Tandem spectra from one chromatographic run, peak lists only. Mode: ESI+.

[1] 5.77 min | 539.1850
{"peaks": [[539.188,100],[537.292,4],[536.317,4],[523.391,4],[504.341,4],[446.184,5],[398.229,4],[384.179,4],[379.246,4],[376.961,4],[347.115,6],[275.119,4],[269.202,5],[219.139,4],[212.083,4],[203.176,4],[201.169,4],[193.141,4],[191.231,4],[183.096,4],[167.109,8],[167.068,5],[167.035,4],[143.114,4],[113.061,4],[113.034,5],[109.102,4],[99.080,4]]}

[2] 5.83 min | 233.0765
{"peaks": [[233.075,100],[217.186,13],[214.897,11],[210.127,20],[201.129,16],[194.011,10],[193.050,11],[121.102,9]]}

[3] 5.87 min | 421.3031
{"peaks": [[419.263,35],[419.217,44],[405.316,49],[405.157,96],[403.226,60],[387.126,37],[383.319,60],[375.314,42],[375.210,37],[369.140,100],[347.240,42],[335.150,56],[332.192,44],[320.190,39],[267.166,54],[263.235,37],[262.221,49],[261.181,42],[231.940,53],[213.145,56],[172.140,42],[169.108,51],[157.117,33],[153.092,33],[151.132,58],[115.077,49],[107.088,49],[97.095,51]]}

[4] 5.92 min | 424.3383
{"peaks": [[424.342,100],[422.318,32],[422.271,14],[408.150,12],[394.728,13],[391.226,13],[384.117,11],[377.750,13],[352.136,18],[351.120,15],[331.254,12],[311.960,11],[272.249,16],[249.205,11],[249.183,12],[247.135,11],[217.127,11],[213.114,11],[203.114,13],[199.129,12],[162.130,10],[159.144,13],[125.097,11],[123.111,15],[115.110,11],[114.035,14],[95.090,11],[85.028,16]]}

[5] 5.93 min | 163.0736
{"peaks": [[163.076,100],[105.034,88]]}

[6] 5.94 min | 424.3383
{"peaks": [[424.342,100],[422.331,16],[407.149,8],[405.172,12],[398.193,10],[388.164,8],[387.158,14],[381.188,11],[369.207,8],[369.138,11],[348.260,11],[322.310,23],[249.070,8],[248.138,11],[240.987,10],[239.161,12],[233.120,8],[225.114,8],[185.150,10],[159.116,9],[151.113,7],[137.136,10],[133.120,8],[125.054,9],[123.116,11],[119.046,9],[95.084,10],[85.027,20]]}

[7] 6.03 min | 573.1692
{"peaks": [[573.173,100],[554.371,8],[554.310,8],[540.500,7],[537.361,14],[527.079,8],[511.379,9],[497.256,8],[411.702,8],[381.092,11],[366.141,13],[365.135,44],[361.176,8],[351.228,7],[307.219,8],[290.106,9],[289.140,7],[280.199,7],[249.145,7],[205.128,8],[195.147,8],[191.143,7],[185.098,9],[184.073,7],[163.079,11],[161.127,8],[149.095,8],[107.086,8]]}

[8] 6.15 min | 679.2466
{"peaks": [[618.475,9],[573.306,9],[418.214,10],[403.281,10],[390.719,9],[366.138,9],[365.136,100],[351.972,9],[349.216,11],[339.110,10],[337.106,25],[337.050,9],[335.213,9],[330.259,9],[327.687,10],[277.191,9],[255.148,9],[240.150,9],[233.087,11],[201.169,10],[189.130,9],[179.109,9],[175.096,10],[174.086,10],[173.097,12],[165.169,10],[128.120,10],[105.036,12]]}

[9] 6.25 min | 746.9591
{"peaks": [[745.414,80],[745.006,87],[744.489,89],[704.430,62],[672.928,59],[603.349,82],[573.411,56],[528.275,52],[435.309,52],[408.151,52],[407.217,77],[379.220,61],[375.243,56],[337.310,57],[332.238,52],[330.740,61],[319.146,57],[317.246,100],[297.181,52],[291.230,79],[259.152,62],[199.127,54],[195.095,54],[193.110,70],[177.113,70],[165.093,56],[135.082,52],[133.088,52]]}

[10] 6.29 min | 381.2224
{"peaks": [[381.224,100],[379.284,12],[379.198,17],[379.150,13],[365.258,15],[363.321,22],[363.152,9],[359.224,11],[353.161,10],[347.277,14],[347.232,12],[295.279,15],[289.212,15],[283.128,10],[282.154,9],[265.066,13],[261.106,15],[243.163,20],[235.119,11],[233.114,14],[217.072,19],[187.115,19],[172.992,12],[159.112,20],[129.073,10],[113.129,7],[105.066,18],[95.088,17]]}

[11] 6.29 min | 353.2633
{"peaks": [[353.268,100],[351.255,11],[351.198,11],[351.184,13],[344.188,19],[315.107,13],[294.082,9],[293.246,21],[291.190,13],[252.018,13],[248.179,25],[235.205,17],[227.103,9],[227.082,13],[195.148,18],[192.147,14],[173.078,15],[166.095,21],[107.070,16]]}

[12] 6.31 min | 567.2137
{"peaks": [[567.219,100],[565.376,23],[561.811,12],[529.167,13],[496.808,13],[486.845,11],[445.181,21],[429.253,12],[395.235,13],[385.295,12],[365.185,18],[348.120,14],[348.060,11],[324.189,15],[279.240,11],[261.089,11],[251.124,15],[251.086,11],[227.129,11],[225.150,13],[203.129,11],[198.080,13],[193.119,11],[191.107,14],[177.131,13],[163.075,14],[141.092,17],[129.156,17]]}

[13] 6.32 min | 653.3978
{"peaks": [[653.401,97],[651.404,26],[497.288,18],[488.771,19],[481.237,18],[477.278,18],[445.277,21],[380.217,20],[371.234,16],[343.184,16],[337.110,20],[305.140,16],[283.134,16],[259.213,17],[255.141,18],[254.128,16],[247.758,16],[241.154,19],[235.146,16],[235.125,16],[234.161,20],[233.132,18],[185.073,26],[184.074,100],[164.083,17],[137.136,24],[113.051,18],[99.046,18]]}

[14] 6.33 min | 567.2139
{"peaks": [[567.220,100],[565.352,16],[559.212,10],[547.346,10],[517.776,11],[489.312,12],[488.286,13],[482.696,13],[445.192,20],[429.322,11],[351.276,16],[347.107,15],[347.079,11],[331.254,12],[325.290,13],[305.167,11],[274.152,11],[261.108,14],[251.177,14],[237.135,10],[233.150,11],[231.078,12],[209.124,11],[177.124,13],[169.085,15],[149.061,11],[127.071,10],[99.077,11]]}

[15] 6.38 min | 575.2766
{"peaks": [[575.282,100],[573.406,18],[573.368,11],[567.863,11],[552.764,12],[515.218,12],[507.311,11],[495.402,12],[449.218,13],[415.257,11],[340.198,12],[337.218,13],[337.057,11],[303.194,10],[284.123,10],[279.140,10],[277.225,12],[275.158,11],[265.032,12],[245.188,11],[235.132,12],[197.116,13],[191.145,11],[186.118,13],[177.117,14],[149.069,15],[135.080,10],[85.100,13]]}

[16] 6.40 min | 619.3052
{"peaks": [[619.310,100],[617.363,5],[555.319,4],[539.357,5],[499.701,6],[499.359,15],[456.299,5],[451.246,6],[412.312,5],[395.230,4],[391.155,5],[383.301,5],[349.238,4],[337.101,7],[331.184,5],[324.263,4],[323.256,4],[319.207,4],[267.124,4],[249.113,5],[243.122,5],[232.160,4],[213.157,5],[207.130,4],[197.150,5],[179.105,5],[155.105,4],[123.115,5]]}

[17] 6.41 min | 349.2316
{"peaks": [[349.234,100],[347.279,11],[347.208,16],[333.291,10],[330.707,15],[314.275,15],[314.226,5],[313.270,11],[313.224,15],[305.184,8],[301.290,9],[299.255,15],[295.130,9],[281.250,11],[279.163,13],[277.220,8],[217.782,3],[217.121,18],[195.122,8],[175.146,7],[169.118,10],[167.138,10],[159.081,15],[155.105,19],[139.149,6],[113.058,26]]}

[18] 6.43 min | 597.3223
{"peaks": [[595.383,13],[579.223,8],[565.369,12],[519.377,12],[518.373,48],[517.368,100],[517.271,9],[481.301,8],[480.755,10],[431.276,9],[415.273,8],[408.290,8],[406.285,8],[397.317,9],[385.218,9],[354.216,8],[353.246,8],[287.004,8],[285.087,8],[255.214,9],[233.119,8],[205.105,8],[175.077,8],[167.107,9],[166.084,9],[165.098,10],[149.061,12],[109.065,8]]}

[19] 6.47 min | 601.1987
{"peaks": [[601.203,100],[599.386,8],[598.455,8],[565.477,9],[536.839,9],[518.367,23],[517.360,17],[479.166,17],[421.235,10],[421.125,8],[401.226,8],[393.234,12],[382.097,16],[381.089,16],[337.110,14],[295.232,8],[275.158,9],[267.182,7],[251.094,9],[250.167,9],[234.085,8],[233.116,8],[233.075,15],[203.125,7],[171.037,10],[165.089,10],[153.087,8],[149.058,8]]}

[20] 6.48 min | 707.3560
{"peaks": [[707.359,100],[705.469,14],[689.419,8],[628.412,8],[606.423,10],[589.406,8],[587.422,11],[511.315,8],[503.764,8],[473.256,8],[437.339,7],[407.208,14],[393.201,7],[381.299,8],[363.245,9],[361.231,8],[349.229,8],[293.132,9],[291.188,7],[283.117,8],[275.187,8],[265.067,8],[239.080,9],[221.109,7],[183.106,11],[181.163,10],[145.103,7],[95.090,11]]}

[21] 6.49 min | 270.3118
{"peaks": [[270.311,100],[268.773,11],[259.167,10],[257.183,10],[255.223,7],[253.181,10],[247.090,13],[243.867,4],[239.200,10],[233.938,14],[223.199,6],[208.211,14],[191.178,11],[186.047,12],[137.133,17],[133.973,8],[125.128,13],[125.094,11],[100.078,13]]}

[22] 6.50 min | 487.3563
{"peaks": [[487.358,100],[485.350,30],[485.285,15],[484.227,15],[484.149,14],[479.818,20],[479.326,32],[467.348,16],[465.275,17],[451.402,14],[446.200,19],[441.380,17],[437.226,15],[385.307,15],[383.281,18],[381.210,18],[378.222,22],[367.310,16],[284.952,19],[276.150,21],[261.123,19],[253.121,22],[221.139,19],[201.163,15],[184.124,18],[177.113,18],[125.094,18],[89.061,15]]}

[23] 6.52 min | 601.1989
{"peaks": [[601.207,100],[599.469,12],[598.345,12],[558.086,13],[518.376,31],[445.763,11],[443.281,13],[415.250,10],[383.098,11],[382.100,12],[381.094,12],[381.039,12],[375.192,11],[345.226,10],[313.213,10],[311.218,10],[305.250,13],[263.176,10],[234.075,10],[233.077,24],[231.062,11],[229.135,13],[203.125,11],[177.112,11],[147.072,10],[125.099,11],[118.088,11],[99.041,10]]}

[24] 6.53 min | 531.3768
{"peaks": [[529.373,100],[529.314,32],[528.401,42],[515.258,33],[512.302,41],[511.554,33],[469.349,41],[451.330,36],[413.238,40],[405.261,33],[401.262,41],[359.188,38],[317.212,42],[317.177,34],[315.275,32],[307.198,53],[255.169,34],[242.277,41],[235.133,34],[217.053,32],[211.141,33],[201.146,38],[175.111,44],[169.009,34],[167.102,41],[154.092,33],[113.099,32],[107.072,41]]}

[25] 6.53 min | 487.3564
{"peaks": [[487.360,100],[485.343,19],[479.816,10],[470.250,7],[467.326,9],[467.282,8],[425.156,7],[421.244,6],[411.229,7],[410.232,8],[407.108,6],[403.307,7],[343.182,8],[307.198,8],[301.172,6],[279.199,7],[271.156,7],[242.154,7],[227.153,6],[217.159,11],[208.151,8],[189.161,7],[157.088,8],[133.085,10],[125.092,8],[109.101,8],[95.086,8],[85.099,9]]}

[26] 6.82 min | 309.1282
{"peaks": [[309.131,100],[307.227,10],[307.136,3],[292.206,4],[290.277,6],[263.113,3],[258.867,6],[258.822,5],[257.916,3],[247.238,4],[237.285,3],[149.132,5],[123.113,4],[113.061,5],[107.088,6],[97.054,6],[95.088,4],[91.054,6]]}

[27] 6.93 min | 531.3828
{"peaks": [[531.388,100],[529.361,17],[528.512,8],[528.343,8],[511.361,10],[495.327,8],[460.260,7],[455.328,9],[452.312,7],[451.326,8],[451.167,9],[422.320,8],[409.299,8],[289.218,9],[277.151,9],[265.163,9],[232.148,7],[223.173,8],[222.118,8],[211.145,11],[210.122,9],[196.145,9],[187.109,9],[183.099,7],[149.151,11],[144.107,9],[135.117,7],[97.066,12]]}

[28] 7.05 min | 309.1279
{"peaks": [[309.130,100],[307.260,8],[307.184,5],[293.193,5],[277.218,5],[277.191,5],[275.287,4],[274.221,4],[269.087,4],[266.997,4],[258.850,4],[252.200,4],[249.224,5],[244.209,4],[235.995,5],[225.942,4],[219.215,4],[189.004,3],[178.134,4],[161.129,4],[137.132,4],[135.116,4],[131.082,3],[123.115,4],[110.106,4],[109.106,5],[95.082,8],[93.068,4]]}

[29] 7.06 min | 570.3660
{"peaks": [[570.366,100],[567.887,19],[567.350,14],[560.386,15],[481.379,20],[461.208,16],[417.740,14],[393.256,15],[365.888,19],[352.247,15],[337.100,14],[331.178,21],[330.240,18],[285.279,22],[277.180,14],[261.111,21],[253.144,15],[242.163,13],[223.131,14],[210.120,15],[197.221,14],[193.122,14],[177.110,20],[159.119,14],[141.157,15],[133.085,14],[116.077,14],[89.060,14]]}

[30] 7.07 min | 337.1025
{"peaks": [[337.104,100],[335.251,45],[335.188,20],[334.972,11],[314.861,10],[296.199,17],[289.868,16],[263.100,22],[237.027,12],[231.856,19],[205.085,15],[185.130,12],[163.148,13],[123.045,20]]}

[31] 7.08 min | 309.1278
{"peaks": [[309.130,100],[307.223,6],[293.252,1],[291.080,3],[286.067,1],[278.249,2],[277.221,3],[275.281,2],[261.227,2],[228.205,3],[219.213,3],[218.868,3],[203.131,2],[195.103,3],[188.233,2],[169.170,5],[167.146,3],[151.147,4],[137.094,3],[136.068,3],[129.072,4],[121.100,4],[112.125,3],[109.115,2]]}

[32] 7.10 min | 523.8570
{"peaks": [[521.380,44],[521.336,31],[515.851,29],[515.359,52],[499.795,24],[469.362,24],[414.746,30],[406.747,30],[364.142,30],[352.266,24],[295.203,24],[289.156,23],[285.077,22],[267.144,27],[227.115,22],[221.144,38],[211.127,21],[207.147,26],[188.110,36],[179.044,22],[177.113,100],[165.126,26],[133.085,74],[117.077,24],[102.069,28],[99.105,23],[89.059,44],[85.104,25]]}

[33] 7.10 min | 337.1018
{"peaks": [[337.104,100],[335.301,10],[335.256,18],[335.214,9],[335.148,10],[331.900,10],[320.281,9],[307.254,9],[306.076,10],[291.121,8],[248.210,12],[206.119,13],[190.920,6],[141.084,6],[97.066,18]]}

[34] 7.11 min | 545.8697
{"peaks": [[535.328,57],[469.815,67],[468.348,55],[459.363,64],[457.755,88],[431.264,79],[413.308,60],[397.153,52],[373.220,50],[363.299,62],[351.247,50],[349.245,50],[336.301,62],[313.186,48],[307.258,50],[291.196,55],[239.134,67],[234.081,67],[233.053,64],[225.159,74],[219.110,74],[177.112,69],[157.061,55],[133.090,100],[128.153,71],[107.084,71],[97.066,50],[95.011,57]]}

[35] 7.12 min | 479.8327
{"peaks": [[479.838,53],[477.323,37],[477.293,31],[472.335,36],[471.316,48],[457.197,50],[376.192,29],[373.211,29],[363.250,37],[327.202,30],[290.157,30],[289.167,47],[285.278,45],[283.176,57],[265.166,29],[254.143,35],[235.070,42],[232.128,37],[221.140,38],[197.227,33],[177.111,52],[142.167,42],[133.086,70],[114.135,31],[111.123,36],[103.081,34],[89.061,100],[85.102,30]]}

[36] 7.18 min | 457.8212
{"peaks": [[425.344,72],[407.334,72],[386.694,100],[377.322,79],[367.316,64],[352.215,64],[311.195,62],[301.197,67],[287.214,77],[275.172,79],[269.232,85],[267.174,85],[259.191,69],[227.181,67],[199.149,67],[187.127,85],[185.129,62],[185.107,82],[179.170,79],[178.124,67],[173.063,67],[170.115,77],[139.041,82],[137.122,95],[131.094,72],[127.152,67],[127.110,69],[117.073,64]]}

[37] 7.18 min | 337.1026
{"peaks": [[337.103,100],[335.254,16],[334.263,10],[311.177,17],[292.213,9],[291.169,13],[287.042,16],[273.200,21],[241.019,16],[187.008,4],[174.138,23],[137.101,19]]}

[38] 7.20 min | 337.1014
{"peaks": [[337.105,100],[335.258,26],[335.225,8],[335.195,9],[319.188,8],[308.201,14],[304.187,13],[299.192,11],[293.208,16],[287.197,8],[269.801,8],[266.042,6],[234.027,7],[170.011,8],[165.167,13],[125.128,13]]}

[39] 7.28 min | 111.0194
{"peaks": [[109.101,7],[108.519,48],[99.512,100],[98.962,19]]}

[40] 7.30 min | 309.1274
{"peaks": [[309.132,100],[307.156,13],[279.239,4],[270.884,4],[270.288,6],[260.250,5],[245.160,4],[243.215,6],[237.218,8],[221.233,5],[214.874,5],[213.184,4],[207.018,3],[183.137,6],[175.153,6],[167.146,13],[165.164,5],[152.121,3],[150.097,5],[149.096,4],[147.113,7],[141.132,8],[133.101,7],[121.098,6],[109.101,5],[107.072,5],[95.081,5],[93.074,6]]}

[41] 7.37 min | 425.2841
{"peaks": [[425.288,100],[423.346,3],[423.220,4],[422.929,3],[407.324,2],[405.237,2],[392.309,4],[383.192,1],[379.338,4],[347.724,2],[347.304,2],[347.296,3],[330.015,3],[327.131,3],[324.345,3],[263.197,2],[257.235,4],[216.075,5],[212.091,3],[191.173,3],[173.080,4],[157.125,3],[152.013,3],[151.113,3],[151.092,4],[151.044,2],[107.084,5]]}

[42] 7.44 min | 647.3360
{"peaks": [[647.339,100],[645.468,12],[644.475,13],[644.427,20],[567.451,12],[567.368,17],[533.348,12],[528.347,16],[527.389,14],[472.360,12],[446.407,12],[428.366,12],[413.320,12],[399.326,13],[397.367,14],[397.299,14],[337.159,11],[327.286,13],[325.261,11],[304.228,15],[287.149,13],[283.110,15],[253.084,18],[243.171,14],[201.124,15],[200.015,13],[170.120,13],[133.101,20]]}

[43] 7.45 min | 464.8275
{"peaks": [[456.310,90],[431.325,41],[425.312,46],[420.206,42],[399.258,70],[381.268,39],[377.216,75],[351.198,72],[349.211,42],[327.212,59],[300.281,44],[298.169,39],[293.224,52],[283.173,39],[240.153,42],[233.746,45],[211.242,61],[183.123,42],[178.118,76],[173.127,42],[148.114,49],[144.075,52],[139.041,41],[137.096,54],[133.085,100],[111.113,49],[89.059,48],[83.077,49]]}

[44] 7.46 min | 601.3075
{"peaks": [[601.309,78],[599.488,52],[599.308,52],[583.395,48],[582.457,40],[499.242,65],[483.365,40],[471.170,40],[437.293,45],[429.309,40],[408.233,40],[340.186,38],[324.381,42],[313.248,50],[309.268,52],[265.145,53],[259.135,42],[251.167,63],[245.141,43],[227.129,43],[211.242,40],[190.010,42],[183.104,55],[149.090,57],[133.978,52],[133.086,100],[125.083,42],[115.077,42]]}

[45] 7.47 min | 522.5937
{"peaks": [[522.594,100],[520.374,12],[488.448,9],[464.305,12],[422.278,10],[358.803,9],[344.808,8],[335.264,10],[300.968,9],[299.348,9],[278.927,9],[273.035,9],[270.318,11],[237.214,9],[211.063,9],[206.010,15],[204.997,9],[194.122,10],[191.104,11],[189.135,10],[175.138,9],[169.116,9],[151.110,12],[127.114,12],[125.096,12],[109.099,12],[99.055,12],[88.955,9]]}

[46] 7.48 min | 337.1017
{"peaks": [[337.103,100],[335.254,20],[319.283,8],[296.178,7],[296.079,10],[293.200,7],[274.867,10],[238.981,12],[224.093,19],[212.106,7],[205.114,10],[181.051,20],[170.197,13],[161.132,10],[159.106,11],[93.066,6],[84.082,16]]}

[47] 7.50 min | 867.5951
{"peaks": [[867.602,100],[865.640,9],[864.711,6],[863.651,7],[851.568,8],[848.635,6],[779.328,6],[747.586,8],[735.376,8],[717.532,6],[647.141,7],[605.457,7],[599.084,8],[466.316,7],[451.335,6],[395.226,6],[386.967,6],[367.261,6],[357.085,7],[342.228,8],[325.207,6],[319.223,6],[316.188,8],[297.193,9],[225.080,8],[220.210,8],[209.132,6],[109.088,9]]}

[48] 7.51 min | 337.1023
{"peaks": [[337.105,100],[335.311,3],[335.257,30],[335.187,8],[299.260,9],[291.189,9],[263.265,7],[250.212,9],[243.168,12],[236.173,3],[233.119,10],[230.866,10],[199.011,8],[191.181,11],[182.888,15],[151.091,7],[137.133,6],[121.111,14]]}

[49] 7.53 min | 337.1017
{"peaks": [[337.102,100],[335.347,11],[335.254,25],[335.219,9],[335.179,12],[321.304,10],[303.308,7],[297.045,3],[281.333,3],[227.041,14],[159.108,9],[143.106,12],[139.094,13]]}

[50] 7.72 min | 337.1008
{"peaks": [[335.253,61],[335.181,83],[324.117,83],[319.195,100],[318.313,37],[314.163,76],[287.061,54],[277.207,56],[248.232,59],[237.169,39],[200.027,78],[167.151,71],[132.986,46],[107.068,66]]}

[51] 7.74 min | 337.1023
{"peaks": [[337.105,100],[335.257,11],[335.216,10],[335.180,12],[310.906,11],[309.072,11],[307.257,19],[296.915,10],[293.255,11],[268.885,7],[265.967,12],[241.160,12],[231.832,4],[221.115,20],[197.155,12],[187.149,12],[149.013,12],[135.117,12],[108.069,12]]}

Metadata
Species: Homo sapiens
Instrument: maXis
Sample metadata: time: Week 3; material: skin swab, armpit; clinical group: healthy; method: reverse phase C18, positive ESI, Maxis Impact II
Data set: Lululemon clothes study
